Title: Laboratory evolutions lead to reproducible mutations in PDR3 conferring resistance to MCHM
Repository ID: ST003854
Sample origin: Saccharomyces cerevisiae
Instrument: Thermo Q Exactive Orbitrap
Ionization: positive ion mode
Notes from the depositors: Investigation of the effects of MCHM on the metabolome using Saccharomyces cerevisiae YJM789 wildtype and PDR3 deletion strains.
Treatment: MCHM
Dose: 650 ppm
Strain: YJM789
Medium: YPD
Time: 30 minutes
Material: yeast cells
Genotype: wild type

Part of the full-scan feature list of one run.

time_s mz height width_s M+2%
138 432.173 5.9e6 3 -
138 568.273 3.8e6 4 -
139 193.068 1.0e7 3 -
139 348.670 4.2e6 3 -
139 696.332 4.1e6 3 -
139 83.061 1.2e8 4 -
139 629.290 3.9e6 3 -
140 610.284 6.2e6 4 6
140 162.076 5.1e6 3 -
141 390.162 1.8e7 3 2
141 462.183 3.8e6 4 -
143 277.140 2.3e7 4 -
143 139.074 1.7e7 4 -
143 229.130 1.5e7 3 -
143 203.151 8.5e6 3 -
143 159.587 4.0e6 4 -
144 309.138 7.0e6 3 -
144 155.073 4.8e6 3 -
144 575.281 4.4e6 3 -
145 269.161 1.2e7 5 -
145 175.144 9.3e6 3 -
145 84.064 5.6e6 9 -
145 187.144 5.6e6 4 -
145 88.063 5.5e6 2 -
146 265.112 7.6e7 3 4
146 133.060 4.4e7 3 -
146 180.137 1.9e7 3 -
146 189.160 1.3e7 4 -
146 183.611 1.3e7 3 -
146 122.072 1.1e7 3 -
146 255.145 7.0e6 3 -
146 135.084 6.7e6 2 -
146 179.129 6.3e6 3 -
146 133.561 5.5e6 2 -
146 208.647 4.9e6 4 -
146 161.129 3.7e6 3 -
146 144.048 3.6e6 3 -
146 228.663 3.5e6 4 -
146 244.658 3.4e6 3 -
147 156.077 2.7e8 3 -
147 108.577 7.6e7 3 -
147 85.574 3.2e7 3 -
147 173.116 2.9e7 3 -
147 260.197 1.8e7 3 -
147 144.605 1.5e7 3 -
147 173.129 1.4e7 3 -
147 151.116 9.4e6 4 -
147 175.110 7.5e6 4 -
147 288.203 7.1e6 3 -
147 110.072 6.8e6 6 -
147 223.075 5.1e6 4 -
147 174.088 4.9e6 3 -
147 345.225 4.9e6 3 -
147 207.640 4.8e6 3 -
147 263.174 4.7e6 3 -
147 230.621 3.9e6 3 -
147 107.600 3.6e6 3 -
147 166.121 3.5e6 4 -
147 163.595 3.3e6 3 -
147 130.602 4.2e7 4 -
147 147.113 4.1e7 2 -
147 109.078 6.2e6 3 -
147 116.071 6.0e6 8 -
147 131.104 5.3e6 3 -
147 158.093 4.8e6 5 -
147 65.563 4.5e6 4 -
147 257.161 4.0e6 4 -
147 327.190 3.6e6 5 -
148 175.119 1.5e9 6 -
148 88.064 1.2e8 4 -
148 61.040 3.9e7 7 -
148 214.635 2.4e7 4 -
148 176.117 2.2e7 6 -
148 349.231 2.0e7 5 -
148 74.061 8.6e6 3 -
148 112.087 8.3e6 5 -
148 88.565 7.9e6 5 -
148 130.098 6.0e6 6 -
148 159.113 5.8e6 6 -
148 129.090 4.3e6 4 -
148 428.262 3.5e6 5 -
148 129.114 3.3e6 6 -
149 65.061 8.8e7 3 -
150 84.081 1.4e7 3 -
150 222.614 3.9e6 4 -
150 450.251 3.2e6 4 -
151 94.574 7.6e7 2 -
151 136.590 1.3e7 4 -
151 102.034 6.0e6 13 -
151 137.598 3.5e6 5 -
151 147.113 7.2e8 5 -
151 130.087 1.8e8 5 -
151 83.061 1.2e8 8 -
151 61.040 4.1e7 6 -
151 71.571 2.9e7 6 -
151 131.090 1.0e7 5 6
151 129.103 1.0e7 4 -
151 95.076 9.4e6 5 -
151 639.329 7.8e6 3 -
151 92.085 6.9e6 6 -
151 51.058 5.9e6 7 -
151 148.110 5.8e6 5 -
151 272.172 4.6e6 4 -
151 115.589 3.5e6 6 -
152 74.061 6.8e7 6 -
152 115.087 3.8e7 6 -
152 123.595 1.5e7 3 -
152 166.108 4.9e6 4 -
152 74.562 4.0e6 6 -
153 278.664 8.8e6 5 -
153 246.181 8.0e6 6 -
153 70.066 5.4e6 5 -
153 362.709 3.3e6 8 -
154 133.097 1.4e8 5 -
154 116.071 4.4e7 5 -
154 122.587 8.7e6 4 -
154 134.101 7.7e6 5 -
154 84.065 5.0e6 6 -
154 195.124 4.6e6 9 -
154 264.661 4.2e6 4 -
154 244.166 3.6e6 6 -
156 308.687 3.3e6 3 -
157 544.773 9.6e6 4 -
157 152.105 4.5e6 6 -
158 128.071 3.8e6 4 -
159 419.233 1.4e7 3 -
159 174.118 4.1e6 8 -
159 309.666 3.8e7 3 -
159 163.108 2.5e7 3 1
159 328.193 1.3e7 4 -
159 329.164 6.3e6 3 -
159 618.325 5.6e6 3 -
159 363.711 4.3e6 3 -
160 392.222 3.1e7 4 -
160 322.672 2.1e7 3 -
160 216.627 1.1e7 5 -
160 292.674 9.2e6 3 -
160 277.656 8.3e6 5 -
160 339.664 8.1e6 3 -
160 329.193 8.1e6 5 -
160 257.125 6.3e6 4 -
160 114.061 6.1e6 5 -
160 581.815 5.6e6 3 -
160 128.071 4.9e6 6 -
160 227.114 3.8e6 5 -
161 165.101 2.1e7 5 -
161 313.175 4.1e6 4 -
162 83.061 1.2e8 9 -
162 167.111 1.3e7 6 -
162 390.212 8.7e6 4 -
162 351.183 7.4e6 4 -
162 299.172 6.5e6 3 -
162 187.624 3.6e6 10 -
162 333.214 3.2e6 6 -
163 200.619 4.9e6 5 -
163 151.097 3.8e6 6 -
163 246.156 3.7e6 5 -
163 446.736 3.4e6 3 -
164 213.098 4.8e7 3 -
164 107.053 3.6e7 3 -
164 186.616 3.4e7 4 -
164 372.224 2.0e7 4 -
164 127.566 1.5e7 3 -
164 561.763 6.8e6 3 -
164 142.572 5.9e6 3 -
164 284.136 4.3e6 3 -
164 145.577 3.8e6 4 -
164 290.146 3.4e6 9 -
164 102.067 3.3e6 67 -
164 107.555 3.2e6 4 -
164 427.230 1.6e7 3 -
164 218.150 1.1e7 4 -
164 317.664 9.3e6 3 -
164 601.297 6.7e6 3 -
164 293.651 5.5e6 4 -
164 472.228 4.9e6 4 -
164 321.185 4.8e6 3 -
164 195.621 3.9e6 3 -
165 418.723 2.1e7 3 -
165 285.654 1.5e7 4 -
165 152.093 9.3e6 4 -
165 109.579 7.6e6 4 -
165 207.621 5.9e6 3 -
165 372.206 5.7e6 4 -
165 303.178 4.5e6 4 -
166 321.172 3.8e7 4 -
166 216.614 1.9e7 3 -
166 238.618 1.6e7 4 -
166 200.076 1.4e7 4 -
166 341.685 1.2e7 4 -
166 385.196 9.4e6 5 -
166 478.252 7.1e6 3 -
166 304.162 6.1e6 4 25
166 476.229 5.4e6 4 -
166 298.097 5.4e6 4 -
166 152.585 5.1e6 3 -
166 641.337 4.5e6 4 -
166 138.587 3.8e6 4 -
166 432.220 3.7e6 3 -
166 143.579 3.6e6 4 -
166 456.233 3.4e6 4 -
167 116.574 2.3e7 4 -
167 553.292 2.1e7 4 -
167 272.640 1.0e7 5 -
167 399.145 8.5e6 4 -
167 276.156 7.8e6 3 -
167 138.090 5.9e6 4 -
167 577.785 5.8e6 5 -
167 138.582 5.5e6 3 -
167 137.087 4.4e6 5 -
167 532.778 4.1e6 4 -
167 130.050 3.9e6 9 -
167 276.167 3.7e6 5 -
167 275.172 3.3e6 5 -
168 83.061 1.1e8 10 -
168 232.141 6.7e7 4 -
168 61.040 4.4e7 26 -
168 204.135 1.7e7 4 -
168 102.571 1.5e7 4 -
168 202.611 1.3e7 4 -
168 124.584 8.7e6 4 -
168 248.161 7.8e6 4 -
168 123.084 6.3e6 4 -
168 166.087 4.1e6 5 -
168 181.095 5.8e7 4 -
168 110.021 2.0e7 18 -
168 361.183 1.8e7 4 3
168 208.617 8.6e6 4 -
168 430.212 4.1e6 4 -
168 398.209 3.2e6 4 -
169 174.088 2.8e7 4 -
169 347.168 8.3e6 4 -
170 167.092 1.5e7 4 -
170 384.206 1.2e7 4 -
170 333.177 7.6e6 4 -
170 329.182 3.8e6 4 -
171 154.990 9.9e6 3 -
171 391.202 8.3e6 4 -
171 427.710 7.7e6 4 -
171 153.095 5.8e6 4 -
171 274.638 5.2e6 5 -
172 117.577 8.5e6 3 -
172 234.145 6.3e6 3 -
172 307.649 4.5e6 4 -
172 314.656 4.0e6 4 -
172 271.651 3.8e6 5 -
172 397.675 3.4e6 4 -
172 287.645 8.3e6 3 -
172 224.612 7.5e6 3 -
172 470.236 4.7e6 4 -
172 409.188 4.4e6 5 -
172 406.207 4.0e6 4 -
172 426.720 3.9e6 4 -
172 351.675 3.7e6 4 -
172 131.082 3.2e6 4 -
173 392.204 1.1e7 4 -
173 294.641 9.0e6 4 -
173 217.604 7.8e6 4 -
173 483.244 7.2e6 4 -
173 210.608 4.8e6 4 -
175 98.513 2.5e7 23 -
175 547.766 4.2e6 4 -
175 666.832 4.2e6 4 -
176 110.522 1.7e7 16 -
176 168.082 4.8e6 4 -
176 309.646 4.3e6 3 -
176 175.090 3.6e6 4 -
177 109.023 1.2e7 23 -
177 130.534 9.5e6 22 -
179 83.061 1.1e8 4 -
180 102.034 2.2e7 15 -
180 111.040 6.7e6 25 -
180 468.699 3.9e6 3 -
183 90.508 6.1e6 4 -
183 270.821 3.9e6 3 -
184 94.046 2.4e7 3 -
184 91.505 4.7e6 4 -
185 111.021 2.1e8 4 6
185 131.534 8.3e7 4 5
185 132.532 3.5e7 4 -
185 111.520 2.7e7 3 -
185 111.522 1.7e7 4 -
185 186.981 1.2e7 4 12
185 139.988 1.1e7 4 35
185 132.035 9.1e6 4 -
185 226.012 8.4e6 4 40
185 112.520 6.7e6 4 -
185 158.986 5.6e6 4 -
185 185.984 5.3e6 3 -
185 99.513 4.6e6 4 -
185 100.012 4.1e6 3 -
185 181.015 3.4e6 4 42
186 81.521 3.8e6 7 -
187 110.021 2.2e8 23 38
187 182.985 5.4e7 22 60
187 154.990 3.6e7 18 38
187 89.507 2.3e7 23 -
187 109.522 1.4e7 6 -
187 119.523 5.5e6 23 -
187 224.012 5.2e6 9 -
187 113.964 4.8e6 23 -
187 141.959 4.8e6 22 30
187 196.017 4.6e6 23 -
187 181.989 4.0e6 6 70
187 201.991 3.6e6 22 8
187 180.990 3.4e6 22 -
188 94.046 1.4e8 3 -
188 151.036 2.9e7 5 13
188 95.044 2.2e7 5 -
188 123.041 1.7e7 5 14
188 114.559 1.5e7 5 -
188 73.532 1.1e7 4 -
188 94.547 1.0e7 3 -
188 164.067 8.6e6 5 15
188 82.538 6.5e6 5 -
188 103.549 6.4e6 5 -
188 192.062 4.9e6 5 15
188 152.036 3.3e6 4 -
188 94.546 1.8e7 4 -
188 84.064 4.8e6 9 -
190 176.436 7.7e6 4 -
190 264.151 5.6e6 4 -
191 190.980 7.6e6 5 56
191 506.909 6.7e6 3 -
191 114.018 5.4e6 5 -
191 156.593 4.5e6 4 -
192 139.018 6.6e6 4 -
192 102.034 1.1e8 3 -
192 61.041 4.6e7 14 -
192 167.013 2.2e7 4 -
192 81.521 1.2e7 3 -
192 142.590 7.8e6 4 -
194 90.527 1.5e7 3 -
194 560.927 5.6e6 4 -
196 122.548 1.1e8 8 2
196 167.013 7.5e7 6 1
196 139.018 2.8e7 8 1
196 102.536 2.7e7 8 -
196 111.537 2.7e7 9 -
196 123.049 1.2e7 9 -
196 125.987 1.1e7 8 -
196 208.040 1.1e7 7 -
196 97.992 9.2e6 8 -
196 104.031 6.9e6 4 -
196 102.533 4.8e6 8 -
196 186.019 4.7e6 10 -
196 61.008 4.6e6 5 -
196 132.050 4.0e6 9 -
196 111.040 9.2e7 8 2
196 111.541 8.5e6 7 -
196 99.532 6.3e6 8 -
196 112.018 5.8e6 15 -
197 291.479 4.9e6 5 -
199 83.061 1.0e8 36 -
200 61.041 4.7e7 4 -
200 243.151 3.2e6 5 -
203 61.041 5.0e7 6 -
203 98.513 5.9e6 26 -
203 138.108 3.8e6 5 -
203 152.111 3.4e6 6 -
204 94.046 6.5e6 26 -
208 84.065 4.2e6 3 -
212 139.018 8.0e6 8 -
212 131.534 3.5e6 24 -
213 61.041 5.4e7 11 -
215 81.521 8.6e6 2 -
218 61.041 5.3e7 4 -
218 81.521 7.9e6 7 -
220 61.040 5.5e7 3 -
221 61.041 5.6e7 3 -
221 102.067 3.6e6 10 -
226 171.993 3.4e6 36 -
227 102.067 3.4e6 5 -
228 89.507 4.3e6 7 -
228 98.513 4.5e6 9 -
229 81.521 6.7e6 9 -
229 158.962 3.9e6 59 -
230 83.061 1.3e8 14 -
230 199.988 8.1e6 61 -
230 94.046 4.1e6 9 -
231 61.041 5.5e7 3 -
232 89.507 4.2e6 7 -
233 61.041 6.8e7 15 -
237 83.061 1.4e8 3 -
238 61.040 5.9e7 5 -
239 83.061 1.7e8 4 -
239 61.041 6.5e7 3 -
241 61.040 6.8e7 17 -
241 84.064 8.9e6 9 -
244 83.061 1.8e8 11 -
244 60.045 1.1e7 8 -
249 60.045 6.5e6 3 -
251 101.072 3.5e6 8 -
253 83.061 1.1e8 5 -
256 61.040 3.8e7 14 -
256 101.072 4.0e6 5 -
257 60.045 7.4e6 10 -
261 60.045 6.4e6 3 -
261 101.072 5.1e6 8 -
263 144.982 5.0e6 9 -
